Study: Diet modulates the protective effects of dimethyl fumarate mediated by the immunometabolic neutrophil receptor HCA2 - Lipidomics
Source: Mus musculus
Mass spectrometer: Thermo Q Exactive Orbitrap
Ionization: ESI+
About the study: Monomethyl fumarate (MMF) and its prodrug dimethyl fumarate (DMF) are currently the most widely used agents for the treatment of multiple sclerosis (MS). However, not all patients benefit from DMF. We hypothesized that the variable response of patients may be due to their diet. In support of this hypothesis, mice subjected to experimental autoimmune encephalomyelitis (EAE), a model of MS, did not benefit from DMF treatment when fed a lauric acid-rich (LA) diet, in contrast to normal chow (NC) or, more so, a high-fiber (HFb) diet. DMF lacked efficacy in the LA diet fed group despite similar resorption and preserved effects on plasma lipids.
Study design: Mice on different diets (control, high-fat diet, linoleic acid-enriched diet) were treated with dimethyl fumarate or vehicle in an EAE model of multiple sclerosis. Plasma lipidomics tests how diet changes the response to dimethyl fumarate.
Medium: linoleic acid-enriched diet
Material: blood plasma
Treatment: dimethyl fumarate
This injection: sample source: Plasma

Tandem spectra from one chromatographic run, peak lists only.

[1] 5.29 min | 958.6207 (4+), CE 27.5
{(309.2796 1000); (310.2827 171); (307.2650 78); (2057.8745 57); (309.3147 55); (283.2667 49); (1227.6624 48)}

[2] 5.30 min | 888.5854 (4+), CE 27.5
{(309.2799 1000); (310.2830 203); (2456.8955 96); (1234.5985 84); (635.9088 75); (865.9761 58); (332.8810 53)}

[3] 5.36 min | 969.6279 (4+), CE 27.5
{(309.2794 1000); (310.2826 240); (1946.4518 89); (3190.9675 75); (327.2023 60); (371.2307 57); (2802.8645 54); (1451.2019 52); (1024.9071 50); (508.2867 49); (948.5378 47); (500.7262 45); (447.9047 43)}

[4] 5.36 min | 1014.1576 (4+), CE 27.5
{(309.2794 1000); (310.2837 221); (283.1768 88); (1151.7719 75); (791.3104 70); (619.3134 68); (344.2235 67); (415.2532 57); (307.6346 55); (322.1435 55)}

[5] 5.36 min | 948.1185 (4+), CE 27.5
{(309.2797 1000); (310.2839 239); (415.2564 85); (371.2292 69); (307.2638 63); (570.9106 58); (327.2029 51); (283.2649 49)}

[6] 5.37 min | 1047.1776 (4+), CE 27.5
{(309.2800 1000); (310.2823 209); (3095.0771 119); (3130.8867 116); (480.6193 86); (287.8330 79); (441.6603 77); (310.3404 65)}

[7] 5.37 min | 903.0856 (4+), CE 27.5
{(309.2799 1000); (310.2817 140); (1283.7646 120); (939.4089 117); (307.2689 109); (1235.5365 108); (283.1761 104); (524.8906 101); (390.5279 90); (329.7463 85)}

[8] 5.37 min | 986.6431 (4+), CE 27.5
{(309.2787 1000); (307.2649 327); (2177.2881 288); (1488.1011 274); (2865.6699 244); (539.3045 203); (1454.7139 201); (1007.1915 195); (1151.5889 188); (581.6153 180); (406.8339 165); (312.4151 148); (282.2021 139)}

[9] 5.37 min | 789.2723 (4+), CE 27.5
{(309.2793 1000); (310.2836 238); (307.2640 123); (1038.5898 119); (2066.3167 117); (398.1680 103); (814.3763 97); (689.0576 95); (514.9334 95); (283.2643 90); (362.6389 90); (274.0341 72)}

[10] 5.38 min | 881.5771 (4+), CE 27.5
{(309.2797 1000); (310.2824 153); (283.2649 151); (2488.4822 145); (1201.3279 125); (2945.9243 124); (2152.7878 119); (809.6265 117); (307.2656 107); (283.1755 89); (427.2191 85)}

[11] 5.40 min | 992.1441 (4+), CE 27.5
{(309.2800 1000); (310.2824 241); (508.2403 89); (327.2022 71); (283.1768 64); (371.2303 62); (434.2827 53); (481.6220 49); (345.6558 47); (374.1030 46)}

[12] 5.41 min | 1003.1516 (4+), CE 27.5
{(309.2798 1000); (310.2831 209); (309.3150 62); (3595.2222 60); (3671.2842 60); (3353.3315 56); (2197.7285 54); (1911.0717 53); (3232.4758 51); (2895.2122 51); (283.1755 50); (371.2288 50); (327.2013 48); (338.2310 42)}

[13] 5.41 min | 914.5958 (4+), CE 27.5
{(309.2798 1000); (310.2831 162); (1766.2925 74); (2142.8494 71); (1068.0527 68); (688.9224 67); (667.6487 67); (1131.2574 67); (327.2017 65); (493.4636 57); (282.7800 57); (288.1144 51); (319.8896 48)}

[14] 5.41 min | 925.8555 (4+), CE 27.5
{(309.2796 1000); (310.2834 223); (508.0038 112); (2160.4773 74); (415.2522 64); (1004.9418 63); (283.2673 54); (370.3652 52); (329.3038 48); (327.1985 45)}

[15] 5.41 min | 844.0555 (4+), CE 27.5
{(309.2801 1000); (310.2830 132); (307.2640 113); (309.2451 78); (709.0253 78); (1144.3912 73); (916.3762 71); (812.4268 65); (424.7296 57); (390.7269 56)}

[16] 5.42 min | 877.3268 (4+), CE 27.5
{(309.2796 1000); (310.2833 131); (307.2639 60); (1204.8245 54); (349.6101 51); (348.4503 47); (283.1753 47); (529.0910 46)}

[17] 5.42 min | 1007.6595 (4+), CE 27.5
{(309.2794 1000); (283.2634 535); (2152.7263 342); (1600.2773 319); (508.2244 318); (1643.3232 294); (642.3253 260); (508.1503 249); (560.1190 233); (413.1365 213); (310.2835 197); (302.0366 193)}

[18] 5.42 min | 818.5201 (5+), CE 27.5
{(309.2796 1000); (310.2829 204); (1924.2754 134); (3289.1858 132); (393.5193 92)}

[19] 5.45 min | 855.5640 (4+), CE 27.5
{(309.2794 1000); (310.2826 255); (997.2112 57); (307.2643 45); (620.0240 44); (367.3616 41)}

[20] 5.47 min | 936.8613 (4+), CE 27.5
{(309.2793 1000); (310.2827 184); (3351.7861 66); (283.1752 54); (375.2012 46); (604.9827 42); (424.9536 42)}

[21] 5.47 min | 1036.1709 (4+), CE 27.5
{(309.2797 1000); (310.2825 162); (867.9948 87); (1079.5793 83); (540.2996 68); (356.3452 64); (373.7683 64)}

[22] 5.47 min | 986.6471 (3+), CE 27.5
{(309.2800 1000); (307.2650 252); (1662.8484 148); (2389.5652 145); (310.2840 142); (2213.5264 126); (1735.6324 123); (832.3954 110); (439.2237 95); (400.5410 95); (252.6866 81)}

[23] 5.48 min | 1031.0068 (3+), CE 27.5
{(309.2794 1000); (307.2636 224); (1471.7706 179); (1318.1327 162); (310.2838 153); (1148.7118 152); (915.8700 139); (944.0845 135); (935.1367 130)}

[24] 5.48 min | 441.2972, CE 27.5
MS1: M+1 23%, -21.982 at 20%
{(441.2989 1000); (91.9500 844); (254.7851 238); (175.0814 209); (59.8952 145)}

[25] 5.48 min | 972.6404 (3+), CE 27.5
{(309.2795 1000); (307.2651 249); (2099.2383 186); (310.2830 185); (829.9573 160); (615.0616 155); (925.7096 148); (556.6612 137); (573.9626 132); (413.8156 129); (670.4718 127); (323.3518 123); (417.1226 118)}

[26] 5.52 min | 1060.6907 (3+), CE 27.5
{(309.2804 1000); (3098.6926 258); (948.9701 237); (2247.1011 237); (3130.2466 233); (1387.2181 219); (594.9734 218); (495.6305 188); (683.6044 181); (307.2614 149); (296.3896 148)}

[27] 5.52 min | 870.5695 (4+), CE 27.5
{(309.2797 1000); (310.2830 235); (283.2642 133); (3115.6177 120); (321.3020 89); (561.6408 78); (322.5807 71); (295.4193 66); (293.7080 63); (244.7401 58)}

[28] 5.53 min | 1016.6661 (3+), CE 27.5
{(309.2801 1000); (310.2838 233); (307.2638 138); (1004.7881 123); (1166.2195 117); (221.1386 87); (241.5113 84); (288.0937 83)}

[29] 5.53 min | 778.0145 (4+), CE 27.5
{(309.2796 1000); (310.2820 169); (508.2433 142); (952.5045 127); (801.4598 119); (477.0548 113); (433.6736 107); (228.4279 97); (435.7433 94); (284.9528 82)}

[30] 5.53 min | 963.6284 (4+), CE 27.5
{(309.2793 1000); (310.2831 207); (283.2642 181); (3749.4949 160); (3243.0085 134); (1020.3481 123); (284.2681 78)}

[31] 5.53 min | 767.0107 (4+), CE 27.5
{(309.2794 1000); (310.2837 221); (1862.3374 90); (2450.3921 85); (283.2637 76); (307.2651 73); (311.2936 69); (236.3422 55); (306.6957 54)}

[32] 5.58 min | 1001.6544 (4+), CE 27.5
{(309.2793 1000); (307.2653 218); (310.2841 163); (675.6547 97); (327.2008 82); (309.3100 78); (321.1060 76); (371.2259 76); (457.3420 70); (580.5256 69); (332.9034 68); (274.0107 67); (317.0920 56); (283.6695 53)}

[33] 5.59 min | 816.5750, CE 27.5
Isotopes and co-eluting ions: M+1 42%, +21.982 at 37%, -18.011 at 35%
{(184.0741 1000); (89.0600 172); (91.9493 116); (309.2811 100); (133.0870 78); (87.0447 42)}

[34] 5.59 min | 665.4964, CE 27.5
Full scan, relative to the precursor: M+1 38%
{(665.4985 1000); (184.0741 202); (91.9495 186); (409.2578 184); (599.4264 96); (151.1588 95); (648.1611 92); (293.6935 88); (432.3541 81); (91.9545 80); (605.7438 78); (180.8067 73); (53.9898 65); (63.0033 64); (66.9691 59)}

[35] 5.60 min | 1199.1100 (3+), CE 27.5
{(309.2797 1000); (2703.9485 356); (1128.9047 275); (460.2553 237); (486.3676 232); (350.4608 216)}

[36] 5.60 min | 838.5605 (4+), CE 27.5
{(779.4835 1000); (309.2792 975); (655.4966 502); (838.5643 354); (283.2634 301); (310.2820 241); (3079.0474 227); (744.9655 217); (780.4832 208); (674.6380 196); (1821.7833 182); (262.6157 144); (247.0897 127); (291.1984 126)}

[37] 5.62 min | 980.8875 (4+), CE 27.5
{(309.2795 1000); (310.2834 246); (327.2022 69); (283.1765 67); (415.2522 65); (811.9430 61); (550.2634 52); (594.1342 49); (288.1791 43)}

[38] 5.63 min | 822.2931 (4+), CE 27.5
{(309.2797 1000); (310.2834 148); (763.4927 65); (639.5107 58); (3177.1326 57); (2026.7295 57); (2139.4717 54); (913.5878 48); (1035.8911 46); (389.5546 41)}

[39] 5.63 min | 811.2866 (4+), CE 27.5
{(309.2797 1000); (310.2836 195); (2561.1074 66); (508.0021 58); (597.6618 55); (587.6390 48); (335.7938 46); (307.2623 44)}

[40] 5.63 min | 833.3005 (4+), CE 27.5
{(309.2795 1000); (310.2838 141); (3311.8491 66); (2406.5833 56); (1934.9034 56); (304.6282 46); (467.1841 45); (732.8559 44)}

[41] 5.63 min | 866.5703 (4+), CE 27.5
{(309.2800 1000); (310.2831 155); (1601.4399 67); (924.6445 61); (519.9409 59); (1022.7656 55); (585.1722 51); (335.5766 50)}

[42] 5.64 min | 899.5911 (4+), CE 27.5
{(309.2799 1000); (310.2836 236); (651.3879 90); (2914.6057 74); (1599.3679 72); (2279.5784 66); (508.1942 57); (549.4338 55); (387.4643 50); (307.2655 46); (282.7382 43)}

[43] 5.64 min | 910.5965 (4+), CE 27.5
{(309.2798 1000); (310.2841 209); (543.6013 64); (371.2291 64); (382.9981 62)}

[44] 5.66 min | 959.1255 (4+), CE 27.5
{(309.2796 1000); (310.2841 184); (327.2024 60); (307.2650 49); (1228.3982 46); (283.1766 43); (898.4847 40)}

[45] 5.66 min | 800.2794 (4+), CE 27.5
{(309.2796 1000); (310.2828 162); (1518.6532 61); (1508.5896 56); (603.5826 51); (307.2626 43); (265.2521 42)}

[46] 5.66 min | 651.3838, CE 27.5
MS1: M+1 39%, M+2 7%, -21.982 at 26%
{(651.3863 1000); (184.0740 454); (91.9539 169); (185.0776 145); (223.0196 70); (132.9874 67); (91.9476 63); (186.0775 52); (62.9822 51); (116.9934 43); (149.9292 43); (104.9924 42); (143.8433 42); (192.0725 38); (346.2188 35)}

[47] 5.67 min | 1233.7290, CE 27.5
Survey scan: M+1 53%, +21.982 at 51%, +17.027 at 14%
{(204.0878 1000); (91.9524 918); (186.0770 892); (366.1390 343); (508.4456 297); (508.2421 292); (126.0558 273); (668.8948 253); (631.1191 252); (508.3247 250); (755.5421 248); (694.4061 248); (140.1649 215); (114.9729 191)}

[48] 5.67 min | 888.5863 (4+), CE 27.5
{(309.2794 1000); (310.2834 175); (2289.2051 72); (283.2637 51)}

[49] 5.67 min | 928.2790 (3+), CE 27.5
{(309.2799 1000); (307.2648 263); (1127.3013 145); (2494.4512 128); (2522.4680 124); (310.2846 117); (1805.5914 115); (371.2256 96); (300.5235 79); (374.5377 78); (217.6789 68)}

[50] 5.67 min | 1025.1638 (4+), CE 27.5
{(309.2789 1000); (310.2839 303); (2182.9080 199); (1653.2393 192); (1205.1860 177); (839.5864 166); (730.6790 159); (686.2386 135); (285.7685 133)}

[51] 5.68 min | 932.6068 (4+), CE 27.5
{(309.2802 1000); (782.5013 451); (310.2837 207); (1853.3018 129); (833.7222 119); (759.4346 110); (564.7183 107); (376.8733 98); (267.3789 95)}

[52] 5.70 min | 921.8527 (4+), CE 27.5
{(309.2793 1000); (310.2840 208); (3074.5815 125); (785.5043 107); (2147.1067 93); (999.9976 91); (471.1781 77); (974.3832 76); (419.9700 73); (371.2333 65); (348.1084 62); (254.9916 60)}

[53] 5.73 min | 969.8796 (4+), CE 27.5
{(309.2794 1000); (310.2833 167); (283.1770 70); (1691.0884 66); (2183.5886 64); (2251.7488 64); (906.4908 58); (327.2010 58); (965.8884 56); (399.8224 52); (371.2308 46)}

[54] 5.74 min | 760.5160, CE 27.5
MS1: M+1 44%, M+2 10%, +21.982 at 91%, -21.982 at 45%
{(148.0044 1000); (502.2621 162); (184.0742 97)}

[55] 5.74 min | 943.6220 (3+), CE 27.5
{(309.2795 1000); (310.2834 176); (307.2635 124); (508.1342 74); (511.1595 49); (287.1509 48); (617.6126 47); (615.3309 43)}

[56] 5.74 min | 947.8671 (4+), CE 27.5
{(309.2798 1000); (310.2848 154); (415.2573 73); (371.2331 58); (788.4744 57); (327.2029 53); (467.5206 53); (612.9937 51); (339.7022 49); (360.7719 47)}

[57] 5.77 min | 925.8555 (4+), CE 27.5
{(309.2793 1000); (310.2829 172); (337.2749 104); (782.4942 93); (2113.0044 72); (1739.9485 69); (3426.2434 63); (2128.7839 63); (283.2625 61); (796.5955 58); (3194.6663 57); (453.9141 54); (876.5132 53)}

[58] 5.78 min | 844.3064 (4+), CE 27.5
{(309.2796 1000); (661.4844 239); (785.4703 216); (310.2835 163); (309.3147 51); (758.4789 47); (283.1769 47); (1046.9567 45); (1269.2201 44); (607.2723 40)}

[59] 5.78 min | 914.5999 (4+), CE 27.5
{(309.2793 1000); (310.2832 203); (3537.0227 67); (1621.1300 65); (307.2636 59); (327.2043 52); (309.3145 48); (283.1774 47); (503.4416 45); (485.0279 41); (463.2573 41)}

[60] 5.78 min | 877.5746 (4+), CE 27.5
{(309.2794 1000); (310.2837 231); (809.5322 88); (1097.3185 66); (492.1863 59); (303.1006 55); (361.2727 53); (327.1991 52); (342.0999 50)}

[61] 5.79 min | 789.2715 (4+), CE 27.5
{(309.2794 1000); (310.2838 123); (730.4979 65); (1404.1854 56); (508.1633 55); (1254.5350 53); (655.6404 51); (594.5477 49); (241.1035 40)}

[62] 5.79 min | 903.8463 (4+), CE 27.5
{(309.2794 1000); (310.2841 161); (2865.0901 94); (2369.7327 90); (283.1738 90); (1883.8594 89); (604.5380 85); (3139.5281 85); (447.3718 78); (327.2050 76); (371.2268 75); (825.8281 70); (804.9349 70); (509.2320 70); (592.7578 67); (405.1379 66); (353.8388 66); (377.1159 61)}

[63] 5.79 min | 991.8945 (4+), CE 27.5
{(309.2798 1000); (310.2836 324); (1223.8306 209); (699.7922 162); (490.4433 156); (314.2405 142); (415.6286 141)}

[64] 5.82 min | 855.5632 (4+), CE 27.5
{(309.2793 1000); (310.2828 172); (3086.0725 51); (2089.6223 48); (327.2046 42)}

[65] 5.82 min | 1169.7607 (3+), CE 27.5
{(309.2795 1000); (1464.2959 249); (2484.0186 232); (310.2861 188); (644.9728 179); (328.8498 150)}

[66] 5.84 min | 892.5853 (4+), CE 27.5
{(309.2791 1000); (310.2809 97); (2734.9985 96); (1369.5721 95); (1483.7119 88); (2111.2056 85); (877.4745 80); (688.6630 73); (362.6557 72); (345.2202 68)}

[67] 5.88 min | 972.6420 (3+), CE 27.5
{(309.2798 1000); (307.2652 130); (310.2834 116); (2325.0176 91); (1765.5881 75); (784.3336 71); (730.7187 65); (609.1506 63); (332.3676 60); (445.5880 53); (208.9636 51)}

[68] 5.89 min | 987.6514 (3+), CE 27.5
{(309.2795 1000); (310.2830 184); (783.5049 160); (307.2643 73); (2019.8994 67); (283.1758 66); (1505.1317 64); (2303.5044 64); (371.2339 44)}

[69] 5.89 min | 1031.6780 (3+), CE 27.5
{(309.2791 1000); (310.2830 167); (2954.3584 78); (693.1446 63); (1473.5767 63); (895.4227 60); (427.1966 60); (759.7505 58); (383.5788 58); (321.6426 57); (448.9265 50); (352.6329 48); (220.0033 44)}

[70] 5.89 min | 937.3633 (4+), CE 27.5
{(309.2793 1000); (310.2831 338); (1473.1483 121); (492.1372 93); (551.9804 92); (354.9470 84)}

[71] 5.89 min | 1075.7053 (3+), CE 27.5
{(309.2797 1000); (508.0890 159); (310.2852 148); (2526.5378 147); (2926.6248 143); (2942.1438 142); (2443.0623 128); (603.0556 107); (366.3472 83); (237.9955 82)}

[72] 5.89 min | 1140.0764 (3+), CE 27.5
{(309.2802 1000); (310.2836 379); (2528.8450 343); (1030.6350 331); (911.9288 319); (1093.8652 314); (799.8103 305); (1535.5631 300); (986.1967 281); (1129.8842 279); (393.5987 230)}

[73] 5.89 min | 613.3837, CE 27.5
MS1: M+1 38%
{(91.9517 1000); (146.9824 820); (447.7104 366); (572.4005 347); (467.4098 286); (600.0981 284); (120.1619 266); (378.0480 240); (444.9289 225); (216.0215 223)}

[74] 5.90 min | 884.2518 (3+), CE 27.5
{(309.2790 1000); (310.2844 143); (1199.4042 133); (1232.0099 128); (539.2811 123); (620.3320 122); (404.1550 109); (484.9570 108); (235.3931 92)}
